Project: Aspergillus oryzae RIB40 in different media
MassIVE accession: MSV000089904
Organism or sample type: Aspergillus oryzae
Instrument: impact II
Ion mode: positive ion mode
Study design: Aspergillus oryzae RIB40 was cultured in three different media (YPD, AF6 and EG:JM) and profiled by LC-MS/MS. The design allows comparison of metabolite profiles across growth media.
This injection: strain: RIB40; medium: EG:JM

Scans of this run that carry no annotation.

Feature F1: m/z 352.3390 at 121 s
[140.065] 14
[140.102] 9
[150.087] 10
[152.101] 14
[158.077] 13
[168.102] 9
[184.960] 10
[194.077] 11
[194.113] 9
[196.105] 9
[206.104] 10
[209.104] 12
[211.958] 10
[242.033] 17
[246.041] 11
[246.853] 9
[250.038] 14
[260.173] 12
[275.137] 9
[309.183] 10
[334.178] 9
[349.184] 100

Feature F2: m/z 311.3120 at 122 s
[132.075] 49
[148.107] 41
[151.081] 88
[157.093] 62
[162.086] 66
[164.869] 47
[169.129] 52
[177.099] 36
[179.076] 42
[197.125] 78
[202.092] 49
[207.146] 100
[209.090] 39
[213.080] 36
[217.128] 41
[239.098] 38
[252.171] 38
[255.166] 56
[262.151] 42
[265.154] 47
[267.133] 47
[293.148] 83

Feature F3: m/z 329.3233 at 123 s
[120.076] 100
[121.079] 8
[126.084] 7
[136.070] 21
[143.113] 22
[150.086] 9
[159.084] 9
[165.051] 17
[169.091] 9
[170.088] 12
[171.109] 44
[174.108] 22
[181.057] 8
[188.124] 11
[208.141] 16
[209.127] 8
[223.122] 10
[223.142] 8
[254.146] 13
[255.868] 8
[269.148] 8
[281.144] 9

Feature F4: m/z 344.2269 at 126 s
[130.059] 37
[133.079] 61
[146.055] 69
[152.065] 33
[154.081] 31
[155.112] 31
[166.083] 53
[170.077] 41
[181.131] 40
[188.066] 84
[197.124] 100
[198.108] 43
[201.120] 33
[215.078] 33
[225.121] 41
[233.124] 30
[245.137] 32
[280.166] 30
[284.291] 43
[295.165] 30
[296.195] 39
[341.206] 31

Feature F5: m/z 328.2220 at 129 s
[136.071] 24
[143.111] 9
[152.102] 10
[165.098] 7
[171.108] 28
[173.125] 8
[178.083] 6
[181.056] 15
[181.129] 6
[183.145] 100
[184.149] 9
[187.140] 6
[195.108] 13
[199.067] 24
[207.107] 6
[211.142] 14
[219.131] 8
[223.102] 7
[231.168] 15
[254.118] 9
[279.093] 7
[280.094] 6

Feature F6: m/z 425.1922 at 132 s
[112.070] 12
[162.087] 13
[166.081] 41
[178.082] 7
[196.093] 16
[208.093] 33
[214.104] 32
[224.088] 10
[232.115] 82
[233.118] 10
[259.141] 10
[263.137] 70
[264.121] 14
[264.140] 12
[292.116] 36
[305.148] 83
[306.151] 14
[310.127] 24
[328.138] 13
[389.171] 100
[390.174] 21
[425.194] 12

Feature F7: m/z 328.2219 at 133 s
[121.023] 32
[136.071] 78
[140.066] 14
[152.102] 26
[165.096] 19
[169.072] 17
[170.112] 22
[171.109] 28
[175.117] 14
[183.145] 100
[184.149] 21
[195.111] 25
[207.108] 16
[208.141] 15
[216.099] 15
[225.084] 20
[225.119] 17
[240.129] 15
[241.151] 15
[272.921] 22
[282.179] 28
[325.183] 14

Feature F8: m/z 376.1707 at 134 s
[148.055] 13
[197.125] 13
[202.105] 11
[215.136] 12
[217.079] 17
[225.120] 22
[243.130] 13
[245.076] 19
[297.051] 76
[298.055] 11
[299.051] 13
[311.160] 25
[333.029] 38
[335.029] 12
[338.080] 15
[340.078] 14
[359.180] 100
[360.183] 14
[373.175] 20
[373.196] 20
[374.174] 16
[374.202] 32

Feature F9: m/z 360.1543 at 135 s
[130.045] 6
[130.059] 3
[139.044] 3
[143.067] 6
[144.075] 7
[156.076] 7
[157.056] 9
[158.092] 100
[159.094] 10
[167.040] 3
[168.077] 22
[169.080] 3
[170.055] 6
[170.092] 12
[183.088] 4
[184.071] 6
[185.051] 21
[185.103] 12
[186.108] 3
[196.072] 11
[208.093] 7
[343.126] 3

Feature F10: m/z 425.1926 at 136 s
[166.082] 57
[196.092] 14
[208.094] 29
[212.088] 23
[213.120] 26
[214.104] 34
[215.117] 20
[232.115] 83
[234.129] 18
[258.095] 20
[261.121] 21
[263.137] 42
[264.121] 23
[292.117] 25
[305.148] 65
[306.150] 20
[310.127] 16
[387.155] 14
[389.171] 100
[390.174] 21
[405.165] 23
[423.179] 14

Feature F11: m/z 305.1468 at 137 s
[129.066] 4
[132.096] 3
[134.090] 3
[144.096] 18
[146.091] 29
[158.114] 3
[161.102] 3
[166.081] 3
[184.107] 4
[192.097] 3
[195.087] 57
[196.092] 8
[207.087] 12
[213.135] 53
[214.138] 10
[215.149] 6
[225.099] 4
[259.141] 100
[260.145] 19
[285.118] 3
[286.124] 3
[303.282] 5

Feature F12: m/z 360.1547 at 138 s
[129.061] 7
[144.075] 8
[154.084] 7
[157.056] 12
[158.092] 100
[159.094] 20
[167.041] 8
[168.078] 14
[170.092] 14
[170.113] 8
[175.081] 9
[180.099] 8
[185.052] 19
[185.103] 10
[196.071] 9
[197.125] 32
[209.053] 10
[214.101] 8
[215.136] 35
[216.086] 17
[217.089] 7
[296.078] 8
